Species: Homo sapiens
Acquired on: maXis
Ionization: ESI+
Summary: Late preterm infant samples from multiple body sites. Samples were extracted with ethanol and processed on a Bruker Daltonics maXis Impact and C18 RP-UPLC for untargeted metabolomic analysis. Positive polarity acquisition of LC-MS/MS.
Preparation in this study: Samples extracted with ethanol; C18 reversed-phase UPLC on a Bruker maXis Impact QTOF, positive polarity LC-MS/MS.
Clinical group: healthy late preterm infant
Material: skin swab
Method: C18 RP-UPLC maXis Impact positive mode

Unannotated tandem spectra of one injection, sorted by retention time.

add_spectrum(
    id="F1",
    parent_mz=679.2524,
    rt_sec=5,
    mz=[337.107,338.105,339.114,365.136,366.140,367.143],
    relInt=[540,111,30,1000,236,37]
)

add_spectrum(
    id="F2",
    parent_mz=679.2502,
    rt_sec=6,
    mz=[337.106,338.107,365.136,366.141,367.141],
    relInt=[436,118,1000,222,52]
)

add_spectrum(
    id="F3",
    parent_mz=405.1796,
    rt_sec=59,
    mz=[105.035,125.095,181.053,199.065,217.075,218.076,227.059,235.084,236.089,245.030,245.069,246.074,263.082,264.081,342.180],
    relInt=[34,53,72,416,1000,102,91,291,34,41,569,93,356,43,49]
)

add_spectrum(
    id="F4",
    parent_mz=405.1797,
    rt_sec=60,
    mz=[143.104,149.057,151.039,159.030,181.057,199.064,217.076,218.079,227.058,235.084,245.070,246.074,263.080,341.162],
    relInt=[40,44,43,43,97,433,1000,107,55,271,808,57,464,81]
)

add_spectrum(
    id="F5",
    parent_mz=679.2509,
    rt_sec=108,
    mz=[337.104,338.107,365.136,366.139,367.143],
    relInt=[505,121,1000,259,33]
)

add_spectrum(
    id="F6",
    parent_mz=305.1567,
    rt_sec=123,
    mz=[137.059,305.156],
    relInt=[135,1000]
)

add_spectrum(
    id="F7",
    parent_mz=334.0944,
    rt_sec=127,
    mz=[105.032,149.059,150.062,215.017],
    relInt=[201,1000,121,31]
)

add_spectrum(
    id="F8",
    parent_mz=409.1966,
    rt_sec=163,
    mz=[105.035,181.048,215.019,243.056,261.067,285.044,347.167,391.193,392.199,407.192],
    relInt=[45,48,45,79,43,44,63,1000,144,276]
)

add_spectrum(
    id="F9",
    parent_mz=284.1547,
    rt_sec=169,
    mz=[107.050,135.082,163.071,167.072,195.102,215.019,233.066,265.141,266.142,282.138,284.155],
    relInt=[199,138,203,355,115,174,194,1000,127,346,418]
)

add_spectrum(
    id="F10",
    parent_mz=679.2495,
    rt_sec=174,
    mz=[337.104,338.108,365.136,366.140,367.146,467.194],
    relInt=[556,124,1000,212,30,36]
)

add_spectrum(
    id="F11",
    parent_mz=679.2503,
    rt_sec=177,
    mz=[337.105,338.106,365.135,366.139],
    relInt=[583,107,1000,263]
)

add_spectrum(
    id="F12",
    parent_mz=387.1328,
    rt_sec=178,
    mz=[140.066,195.034,213.044,231.054,232.058,249.065,250.067,267.075,385.219,387.135],
    relInt=[66,74,349,1000,72,922,49,39,70,31]
)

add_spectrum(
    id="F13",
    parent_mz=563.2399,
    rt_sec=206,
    mz=[245.071,247.094,263.081,267.159,301.097,302.101,319.108,320.113,563.239],
    relInt=[121,42,191,33,364,51,1000,150,78]
)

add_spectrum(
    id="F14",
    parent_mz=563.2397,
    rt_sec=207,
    mz=[227.060,245.071,247.095,263.082,264.087,267.157,301.099,302.103,319.109,320.112,321.134,337.109,563.240],
    relInt=[41,118,62,233,33,69,330,57,1000,122,37,61,66]
)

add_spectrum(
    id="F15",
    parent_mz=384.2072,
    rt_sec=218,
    mz=[89.060,133.086,247.095,249.103,297.106,359.683,365.210,381.198,381.226,381.703,382.205,384.207],
    relInt=[99,170,150,93,88,91,115,130,144,157,133,1000]
)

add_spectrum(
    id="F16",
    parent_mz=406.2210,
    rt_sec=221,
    mz=[89.063,105.033,133.085,207.059,215.024,219.103,233.078,251.079,277.103,285.062,389.170,391.210,403.212,403.712,406.220],
    relInt=[77,82,128,50,65,56,129,88,106,61,63,63,116,220,1000]
)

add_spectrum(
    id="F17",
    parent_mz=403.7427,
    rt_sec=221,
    mz=[89.061,105.033,133.085,149.064,177.112,179.008,207.055,215.023,233.067,251.082,267.054,283.030,285.066,296.095,296.133,371.088,381.197,389.099],
    relInt=[369,1000,862,340,335,275,275,804,280,469,314,301,738,490,283,338,382,311]
)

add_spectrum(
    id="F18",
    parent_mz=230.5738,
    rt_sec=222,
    mz=[56.966,77.039,95.050,105.034,106.038,119.002,145.018,149.061,150.064,160.992,163.029,179.004,180.006,197.014,198.017,215.024,216.028],
    relInt=[42,62,127,911,105,41,37,573,77,139,75,392,39,611,48,1000,89]
)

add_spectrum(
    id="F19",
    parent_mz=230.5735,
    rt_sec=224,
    mz=[77.038,95.049,105.034,106.038,119.003,149.061,150.064,160.993,163.028,179.003,197.014,198.017,215.025,216.029],
    relInt=[47,120,1000,97,39,584,77,114,49,318,596,40,823,91]
)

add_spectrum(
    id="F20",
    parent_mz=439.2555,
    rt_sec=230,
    mz=[89.060,105.036,133.084,233.081,234.083,247.087,437.253,439.260],
    relInt=[69,85,98,1000,48,57,404,154]
)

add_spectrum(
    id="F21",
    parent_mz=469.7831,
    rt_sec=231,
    mz=[89.060,102.070,133.087,144.078,149.062,166.091,177.116,221.141,233.082,240.115,261.110,262.119,275.082,447.236,449.260,467.236,467.266,468.224],
    relInt=[759,158,888,339,153,156,555,258,490,138,255,177,255,268,150,504,1000,205]
)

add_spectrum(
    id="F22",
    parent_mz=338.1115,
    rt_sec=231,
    mz=[105.034,135.080,178.997,197.015,215.026,221.079,249.039,267.059,285.067,319.198,321.217,335.188,336.186,338.109],
    relInt=[285,274,351,729,813,455,267,385,378,274,306,306,1000,805]
)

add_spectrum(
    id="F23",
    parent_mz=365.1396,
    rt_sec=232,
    mz=[105.035,133.105,179.002,197.015,215.025,223.098,249.147,251.127,252.131,265.143,285.068,293.137,309.168,347.153,347.183,349.203,363.181,365.139],
    relInt=[100,93,227,167,231,109,97,532,126,104,91,113,105,104,96,444,219,1000]
)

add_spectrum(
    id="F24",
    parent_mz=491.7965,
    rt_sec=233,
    mz=[89.060,102.069,133.087,144.078,146.095,155.103,166.091,177.113,221.144,233.077,265.142,265.166,277.103,283.155,283.175,301.095,469.247,489.273],
    relInt=[481,106,1000,260,80,145,137,574,153,72,80,70,100,76,85,75,85,130]
)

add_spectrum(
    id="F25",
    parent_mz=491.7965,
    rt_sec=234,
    mz=[80.055,87.039,89.058,102.069,133.088,144.080,166.094,177.113,181.051,199.125,218.101,221.141,233.081,279.150,281.144,303.148,469.252,489.263],
    relInt=[72,66,521,118,1000,181,107,324,76,71,107,139,67,100,66,101,100,178]
)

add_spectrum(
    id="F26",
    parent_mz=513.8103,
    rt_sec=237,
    mz=[80.055,89.059,102.068,111.074,124.081,127.040,131.073,133.089,144.078,177.114,181.051,193.160,211.171,233.081,305.139,306.148,491.268,511.295],
    relInt=[271,946,376,211,376,116,190,1000,309,701,130,174,209,158,683,175,121,149]
)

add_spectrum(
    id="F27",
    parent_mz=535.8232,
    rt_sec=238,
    mz=[89.061,102.069,133.087,134.089,144.078,155.104,166.093,177.114,178.115,188.106,221.140,277.095,287.149,323.154,323.191,325.134,337.107,533.285],
    relInt=[677,271,1000,170,418,102,220,590,108,144,170,117,105,115,177,122,414,148]
)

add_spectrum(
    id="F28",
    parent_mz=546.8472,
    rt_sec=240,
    mz=[89.059,124.080,133.087,144.079,177.114,233.081,234.084,335.185,337.109,338.112,545.293],
    relInt=[110,37,236,30,88,181,40,32,1000,193,40]
)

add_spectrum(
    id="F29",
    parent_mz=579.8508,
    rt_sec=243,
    mz=[89.060,102.066,124.079,133.086,144.078,155.099,166.092,177.114,221.141,265.139,267.162,269.044,283.178,337.109,365.139,366.142,577.272,577.327],
    relInt=[479,75,91,1000,328,137,128,602,176,82,253,70,115,545,122,126,109,97]
)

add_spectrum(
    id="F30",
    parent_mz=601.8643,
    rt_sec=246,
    mz=[80.055,89.059,102.069,107.049,124.083,133.087,144.079,166.093,177.114,188.104,221.139,283.174,289.145,291.161,337.106,365.129,366.146,407.062],
    relInt=[156,516,141,111,240,1000,381,254,523,122,155,202,144,120,233,140,128,214]
)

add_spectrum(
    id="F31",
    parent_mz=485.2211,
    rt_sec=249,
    mz=[108.058,185.044,233.079,251.094,261.115,317.094,325.149,483.210,483.274,485.220],
    relInt=[39,46,50,47,52,76,43,158,82,1000]
)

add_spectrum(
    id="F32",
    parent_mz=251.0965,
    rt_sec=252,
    mz=[91.055,98.976,107.050,108.053,116.986,121.067,133.068,134.997,147.081,153.010,158.998,170.069,177.008,249.078],
    relInt=[31,465,1000,75,257,57,61,115,86,33,107,40,127,31]
)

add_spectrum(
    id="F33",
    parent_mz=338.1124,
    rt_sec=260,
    mz=[149.100,179.037,192.104,197.015,289.101,335.189,336.190,338.115],
    relInt=[81,85,81,90,101,464,1000,217]
)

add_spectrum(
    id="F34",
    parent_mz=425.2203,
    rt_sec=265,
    mz=[107.087,125.058,125.096,149.063,152.995,180.992,189.117,198.999,209.083,217.113,227.132,231.061,261.114,422.221,423.205,423.240,425.219],
    relInt=[50,45,90,56,66,79,75,64,96,47,71,42,59,43,188,203,1000]
)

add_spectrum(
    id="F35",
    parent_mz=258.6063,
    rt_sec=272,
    mz=[77.039,95.050,105.034,106.039,133.018,160.992,163.077,164.081,179.004,197.015,211.029,215.025,216.030,229.040,233.038],
    relInt=[38,60,1000,77,30,56,495,59,226,293,33,535,31,31,43]
)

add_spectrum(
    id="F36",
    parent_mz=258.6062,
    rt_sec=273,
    mz=[77.038,95.048,105.034,106.037,112.991,163.078,164.080,179.003,197.014,211.030,215.025,216.026],
    relInt=[36,52,1000,97,38,432,72,137,274,37,387,41]
)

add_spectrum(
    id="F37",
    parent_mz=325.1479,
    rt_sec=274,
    mz=[107.049,131.052,137.100,146.034,149.099,153.057,160.994,163.113,177.058,178.065,179.005,179.072,197.016,215.026,216.029,295.088,313.101,325.146],
    relInt=[83,71,73,59,77,104,102,59,104,92,244,59,472,1000,101,59,95,61]
)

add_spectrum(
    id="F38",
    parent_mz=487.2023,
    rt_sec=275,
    mz=[107.052,133.066,145.067,147.079,153.057,177.059,178.063,179.072,191.072,219.110,249.146,261.111,262.122,316.177,325.147,326.151,327.145,485.222],
    relInt=[170,122,70,85,103,150,175,123,141,61,70,556,68,64,1000,288,72,133]
)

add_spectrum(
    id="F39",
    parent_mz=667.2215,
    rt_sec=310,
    mz=[335.190,337.109,338.114,351.218,353.103,353.234,354.107,355.111,622.035],
    relInt=[40,486,114,41,1000,65,222,43,33]
)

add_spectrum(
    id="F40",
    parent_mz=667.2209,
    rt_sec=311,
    mz=[337.062,337.107,338.112,339.122,351.191,351.219,353.104,353.197,353.238,354.105,365.279,367.188,609.255,622.036,664.401,665.320,665.356,665.399],
    relInt=[43,495,128,38,45,46,1000,45,96,222,39,33,40,89,31,61,63,61]
)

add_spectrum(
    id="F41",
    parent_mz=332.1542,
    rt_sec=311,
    mz=[105.033,121.029,149.061,150.062,165.058],
    relInt=[243,125,1000,84,83]
)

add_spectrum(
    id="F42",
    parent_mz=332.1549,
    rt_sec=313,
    mz=[105.034,121.029,149.061,150.064,165.056],
    relInt=[227,181,1000,106,201]
)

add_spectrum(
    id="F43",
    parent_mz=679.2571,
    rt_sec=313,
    mz=[337.110,338.114,347.190,349.203,351.187,353.103,353.232,354.108,365.140,366.146,367.144,383.176,677.339,677.379],
    relInt=[437,104,38,70,41,617,43,59,1000,217,43,30,33,33]
)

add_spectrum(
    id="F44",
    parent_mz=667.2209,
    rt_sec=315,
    mz=[169.102,227.146,287.168,335.187,335.227,337.108,338.114,351.215,353.104,353.201,354.109,369.170,489.214,549.235,609.258,610.264,622.035,665.345],
    relInt=[60,141,63,70,53,1000,161,51,968,77,170,63,124,146,263,71,71,42]
)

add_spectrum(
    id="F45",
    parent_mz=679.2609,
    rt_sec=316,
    mz=[227.128,337.108,338.111,347.182,349.200,353.104,353.196,365.141,365.209,366.142,367.140,367.210,387.173,387.212,677.386],
    relInt=[35,467,92,60,41,171,54,1000,46,221,49,30,92,33,46]
)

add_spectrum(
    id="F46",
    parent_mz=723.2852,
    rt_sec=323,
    mz=[335.222,337.109,338.111,409.166,410.169,411.172],
    relInt=[43,122,36,1000,323,51]
)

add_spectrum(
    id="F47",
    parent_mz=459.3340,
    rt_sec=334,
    mz=[137.096,245.072,457.317,459.335],
    relInt=[40,35,104,1000]
)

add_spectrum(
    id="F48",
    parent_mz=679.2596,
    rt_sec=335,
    mz=[335.227,337.108,338.112,351.218,365.140,365.196,366.141,367.141,367.188,385.186,677.402,677.445],
    relInt=[33,593,137,61,1000,44,223,45,41,41,43,62]
)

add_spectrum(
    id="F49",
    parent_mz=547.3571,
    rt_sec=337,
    mz=[97.101,125.097,143.107,189.114,217.143,227.128,233.081,245.138,261.117,309.180,337.108,338.110,359.243,369.228,387.242,529.354,545.256,545.357],
    relInt=[60,106,53,143,101,85,174,98,51,44,1000,218,89,54,121,47,47,117]
)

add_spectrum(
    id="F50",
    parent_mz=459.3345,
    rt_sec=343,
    mz=[247.089,261.109,457.276,457.318,459.333],
    relInt=[50,51,70,218,1000]
)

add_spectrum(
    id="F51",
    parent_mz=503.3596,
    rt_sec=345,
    mz=[133.089,261.112,295.161,317.172,399.155,501.266,501.341,503.360],
    relInt=[48,60,46,106,53,74,373,1000]
)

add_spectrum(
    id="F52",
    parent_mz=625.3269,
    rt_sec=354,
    mz=[475.999,477.993,540.012,558.020,622.034,623.036,625.326],
    relInt=[32,49,121,45,1000,263,71]
)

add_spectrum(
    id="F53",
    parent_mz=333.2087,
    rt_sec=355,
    mz=[105.033,149.061,150.065,215.024,229.075,247.090,331.208,333.208],
    relInt=[270,1000,147,60,31,32,32,102]
)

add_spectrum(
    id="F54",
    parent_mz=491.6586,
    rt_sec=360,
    mz=[105.034,149.061,150.064,179.004,197.014,215.025,267.056,285.067,334.099,335.102,345.067,371.083,389.094,475.110,476.113],
    relInt=[301,542,55,31,62,96,58,81,1000,125,34,124,80,282,87]
)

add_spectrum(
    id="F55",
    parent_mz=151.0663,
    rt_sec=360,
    mz=[77.038,95.049,96.053,105.035,106.039,149.061],
    relInt=[188,310,34,1000,137,177]
)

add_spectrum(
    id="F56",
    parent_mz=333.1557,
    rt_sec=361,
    mz=[105.034,149.061,150.064,179.003,197.014,215.025],
    relInt=[313,1000,113,36,55,86]
)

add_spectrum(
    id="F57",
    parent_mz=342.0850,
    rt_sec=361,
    mz=[77.038,95.050,105.034,106.037,149.061,150.065,150.985,163.076,168.997,177.001,194.976,195.012,212.986,230.995,239.001,257.012,265.011,283.029],
    relInt=[42,45,1000,98,723,69,198,66,94,62,37,111,202,67,235,31,53,226]
)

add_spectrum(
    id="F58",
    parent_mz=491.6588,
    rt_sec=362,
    mz=[105.034,149.061,150.063,179.003,197.014,215.025,267.056,285.067,334.099,335.102,345.068,371.084,389.093,475.110,476.112],
    relInt=[313,558,54,32,61,96,53,83,1000,123,31,124,89,284,75]
)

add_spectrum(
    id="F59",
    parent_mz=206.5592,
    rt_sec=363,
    mz=[77.039,95.049,105.034,106.040,117.004,150.985,160.991,168.997,179.005,197.014,198.018,199.018],
    relInt=[144,189,899,70,74,113,192,96,367,1000,93,66]
)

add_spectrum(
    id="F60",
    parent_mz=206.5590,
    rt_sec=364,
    mz=[77.037,95.051,105.035,106.039,117.002,150.986,160.993,168.990,179.003,180.008,197.014],
    relInt=[155,283,929,79,97,273,245,80,483,91,1000]
)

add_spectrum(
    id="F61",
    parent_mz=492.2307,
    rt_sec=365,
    mz=[105.034,149.061,150.064,197.014,215.024,267.057,285.067,334.099,335.103,345.069,371.084,389.094,475.111,476.114],
    relInt=[275,486,54,53,87,46,75,1000,98,32,111,81,260,71]
)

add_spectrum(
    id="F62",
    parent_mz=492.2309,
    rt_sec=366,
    mz=[105.034,149.061,150.064,179.003,197.014,215.025,267.056,285.067,334.099,335.102,345.068,371.084,389.094,475.110,476.114],
    relInt=[296,541,51,33,62,99,58,79,1000,103,32,121,84,260,60]
)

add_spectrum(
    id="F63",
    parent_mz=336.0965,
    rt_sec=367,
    mz=[95.049,105.034,106.037,149.061,150.065,151.067,160.993,179.003,197.014,198.019,215.025,216.029,233.033,267.057,285.067],
    relInt=[57,948,91,1000,182,65,96,249,506,45,764,53,50,83,112]
)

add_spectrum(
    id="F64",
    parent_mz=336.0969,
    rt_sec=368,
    mz=[95.049,105.034,106.038,149.061,150.064,151.067,160.993,179.004,197.014,198.018,215.025,216.027,233.036,267.058,285.066],
    relInt=[48,1000,79,961,186,79,128,301,508,34,744,55,55,85,108]
)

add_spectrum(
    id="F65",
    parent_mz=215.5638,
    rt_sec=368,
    mz=[95.049,105.035,106.037,160.989,179.002,180.012,197.014,198.017,202.021],
    relInt=[166,1000,68,158,593,46,975,111,68]
)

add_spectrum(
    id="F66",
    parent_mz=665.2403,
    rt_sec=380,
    mz=[337.108,338.111,351.124,352.126,353.131,373.228],
    relInt=[654,148,1000,214,33,30]
)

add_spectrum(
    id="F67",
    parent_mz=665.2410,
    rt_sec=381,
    mz=[337.107,338.110,351.123,352.125],
    relInt=[704,151,1000,197]
)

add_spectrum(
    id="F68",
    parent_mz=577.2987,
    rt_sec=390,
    mz=[121.101,149.061,209.062,261.113,295.133,337.107,338.109,365.139,366.145,383.172,386.186,409.174,557.274,559.289,560.291,575.288,575.335,575.365],
    relInt=[55,89,52,455,59,1000,129,206,56,52,53,52,73,182,63,131,110,193]
)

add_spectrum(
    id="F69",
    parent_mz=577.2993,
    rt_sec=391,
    mz=[107.051,133.069,149.061,227.131,261.112,262.116,267.161,277.120,337.108,338.109,365.141,366.146,371.241,559.290,574.356,575.235,575.295,575.353],
    relInt=[51,52,52,50,490,96,48,64,1000,169,183,82,49,110,58,54,181,136]
)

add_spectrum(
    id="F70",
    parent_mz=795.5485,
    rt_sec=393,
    mz=[117.091,163.075,365.137,457.224,792.476,793.438,795.550],
    relInt=[23,29,54,23,33,37,1000]
)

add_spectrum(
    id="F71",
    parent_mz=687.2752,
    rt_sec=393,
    mz=[291.103,317.179,335.191,345.182,346.188,347.164,347.214,348.168,365.138,366.142,653.333,685.364,685.433],
    relInt=[32,33,67,1000,140,214,37,35,449,95,31,37,32]
)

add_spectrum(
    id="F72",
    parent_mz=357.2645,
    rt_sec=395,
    mz=[105.034,106.036,163.077,164.081,355.289,357.264],
    relInt=[818,58,1000,57,50,810]
)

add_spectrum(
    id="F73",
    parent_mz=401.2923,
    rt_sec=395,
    mz=[105.033,149.062,163.079,215.024,296.297,297.303,383.302,399.312,401.291],
    relInt=[34,25,48,28,593,141,28,49,1000]
)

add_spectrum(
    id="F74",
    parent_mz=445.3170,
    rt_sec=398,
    mz=[105.035,151.114,163.078,443.304,443.337,445.316],
    relInt=[103,42,66,72,81,1000]
)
